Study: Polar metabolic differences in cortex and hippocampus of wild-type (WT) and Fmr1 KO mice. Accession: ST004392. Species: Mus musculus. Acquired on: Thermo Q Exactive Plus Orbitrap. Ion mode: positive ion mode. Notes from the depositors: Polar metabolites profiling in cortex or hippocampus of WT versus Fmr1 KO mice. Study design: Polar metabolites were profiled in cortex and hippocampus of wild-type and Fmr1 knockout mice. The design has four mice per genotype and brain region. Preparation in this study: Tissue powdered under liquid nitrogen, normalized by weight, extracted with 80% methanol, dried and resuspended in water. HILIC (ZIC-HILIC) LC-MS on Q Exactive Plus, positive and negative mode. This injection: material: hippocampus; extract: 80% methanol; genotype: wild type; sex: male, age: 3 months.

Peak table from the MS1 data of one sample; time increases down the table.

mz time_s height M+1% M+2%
589.029 575 1.3e5 - -
261.119 575 1.3e5 - -
171.138 575 8.9e4 - -
384.150 576 4.8e5 - -
164.008 576 4.7e5 - -
708.610 576 1.6e5 - -
677.494 576 1.5e5 - -
398.129 576 1.1e5 - -
366.140 576 8.8e4 - -
311.090 576 8.7e4 - -
247.129 577 1.1e6 11 -
502.945 577 3.5e5 - -
372.046 577 2.7e5 - -
276.084 577 2.6e5 - -
379.936 577 1.8e5 - -
709.016 577 1.7e5 - -
843.423 577 1.3e5 - -
231.027 577 1.2e5 - -
308.110 577 1.1e5 - -
115.039 577 8.9e4 - -
284.080 577 8.9e4 - -
217.082 579 4.8e5 - -
221.077 579 3.1e5 - -
799.136 579 1.8e5 - -
465.078 579 1.7e5 - -
402.056 579 1.3e5 - -
649.022 579 1.1e5 - -
459.903 580 4.6e5 - -
241.049 580 3.5e5 - -
213.016 580 2.6e5 - -
592.809 580 1.9e5 - -
158.951 580 1.3e5 - -
145.986 580 1.1e5 - -
176.962 582 7.4e5 - -
162.113 582 7.0e5 - -
256.928 582 6.0e5 - -
746.467 582 2.0e5 - -
219.134 582 1.2e5 - -
192.050 582 1.2e5 - -
336.894 583 5.0e5 - -
144.102 583 4.4e5 - -
103.956 585 3.6e5 - -
248.088 585 2.5e5 - -
105.954 585 2.2e5 - -
109.029 585 2.1e5 - -
306.094 585 1.7e5 - -
131.118 585 1.4e5 - -
285.121 586 1.1e6 13 -
416.860 586 8.4e5 - -
268.103 586 6.5e5 - -
593.059 586 2.8e5 - -
140.011 586 1.1e5 - -
335.074 589 1.0e6 - -
621.068 589 6.4e5 - -
171.005 589 1.8e5 - -
389.132 589 1.5e5 - -
129.055 589 1.1e5 - -
621.820 590 6.3e5 - -
216.087 590 6.1e5 - -
448.071 590 2.7e5 - -
134.027 590 2.4e5 - -
746.637 590 2.2e5 - -
766.440 590 1.8e5 - -
772.791 592 2.4e5 - -
708.359 592 2.4e5 - -
131.086 593 5.5e5 - -
772.640 593 3.6e5 - -
759.129 593 1.5e5 - -
437.133 594 5.9e5 - -
735.897 594 5.6e5 - -
735.945 596 4.4e5 - -
772.539 596 4.4e5 - -
735.799 596 3.1e5 - -
273.037 596 2.7e5 - -
772.892 596 2.2e5 - -
806.932 596 1.8e5 - -
710.507 597 9.3e5 - -
104.114 597 7.1e5 - -
736.039 597 7.0e5 - -
104.118 597 6.5e5 - -
104.101 597 6.2e5 - -
104.099 597 5.8e5 - -
735.849 597 3.8e5 - -
198.097 597 2.8e5 - -
309.075 597 2.7e5 - -
104.115 599 7.4e5 - -
316.079 599 6.6e5 - -
772.841 599 4.9e5 - -
104.095 599 4.9e5 - -
219.005 599 4.2e5 - -
90.092 599 3.2e5 - -
227.115 599 2.5e5 - -
237.016 599 1.9e5 - -
813.676 599 1.7e5 - -
827.921 600 8.8e5 - -
562.155 600 7.1e5 26 -
303.047 600 3.5e5 - -
705.938 600 2.7e5 - -
672.168 600 2.0e5 - -
679.209 600 1.9e5 - -
359.085 602 7.1e5 - -
710.650 602 6.9e5 - -
736.086 602 4.7e5 - -
621.945 602 4.4e5 - -
827.753 602 4.2e5 - -
152.071 602 2.8e5 - -
308.084 602 2.7e5 - -
78.881 602 2.1e5 - -
163.112 602 1.7e5 - -
791.084 603 4.4e5 - -
790.656 603 4.4e5 - -
908.869 603 4.3e5 - -
214.091 603 4.3e5 - -
406.013 603 3.5e5 - -
482.197 603 2.1e5 - -
151.096 603 1.7e5 - -
162.022 603 1.6e5 - -
790.798 604 7.3e5 - -
790.942 604 5.8e5 - -
103.062 604 4.8e5 - -
702.492 604 4.1e5 - -
104.073 604 3.9e5 - -
176.038 604 3.4e5 - -
191.066 604 3.1e5 - -
130.032 604 1.7e5 - -
584.088 606 6.6e5 - -
593.058 606 2.6e5 - -
446.117 606 2.5e5 - -
654.060 606 2.3e5 - -
74.061 606 2.2e5 - -
122.081 606 2.2e5 - -
89.079 606 1.8e5 - -
184.081 606 1.8e5 - -
157.080 607 1.0e6 - -
422.036 607 9.6e5 - -
922.430 607 2.9e5 - -
274.014 607 2.4e5 - -
144.048 607 1.9e5 - -
104.119 609 8.3e5 - -
828.589 609 6.9e5 - -
78.897 609 1.9e5 - -
813.464 609 1.7e5 - -
291.130 610 1.0e6 - -
828.423 610 9.5e5 - -
828.756 610 4.6e5 - -
735.987 610 3.7e5 - -
702.628 610 3.6e5 - -
735.752 611 3.7e5 - -
122.071 611 3.5e5 - -
744.082 613 4.3e5 - -
772.591 613 4.0e5 - -
772.791 613 3.0e5 - -
205.118 613 2.8e5 - -
592.807 613 2.4e5 - -
343.053 614 1.0e6 15 -
265.112 614 6.3e5 - -
668.155 614 6.2e5 - -
346.125 614 2.6e5 - -
159.113 614 2.5e5 - -
799.086 614 2.2e5 - -
836.143 614 1.7e5 - -
85.048 614 1.7e5 - -
593.184 614 1.7e5 - -
612.181 614 1.6e5 - -
328.083 616 4.9e5 - -
538.083 616 2.6e5 - -
135.030 616 2.5e5 - -
206.152 616 2.4e5 - -
372.545 616 2.0e5 - -
772.940 616 1.9e5 - -
442.042 616 1.8e5 - -
228.232 616 1.6e5 - -
727.123 617 8.1e5 24 -
427.095 617 5.0e5 - -
408.161 617 4.0e5 - -
386.047 617 3.7e5 - -
882.213 617 2.9e5 - -
746.467 617 2.5e5 - -
259.190 617 1.6e5 - -
153.060 619 3.0e5 - -
288.091 619 2.6e5 - -
772.742 619 2.0e5 - -
139.123 620 2.6e5 - -
736.085 620 2.6e5 - -
375.114 620 1.8e5 - -
828.922 620 1.7e5 - -
223.071 620 1.3e5 - -
243.074 621 8.8e5 - -
245.077 621 3.2e5 - -
784.415 621 1.9e5 - -
284.053 621 1.8e5 - -
609.187 621 1.8e5 - -
813.362 621 1.8e5 - -
239.148 621 1.2e5 - -
158.045 623 1.1e6 - -
102.055 623 1.0e6 - -
269.077 623 8.6e5 - -
632.173 623 4.4e5 - -
136.039 623 2.7e5 - -
735.802 623 2.3e5 - -
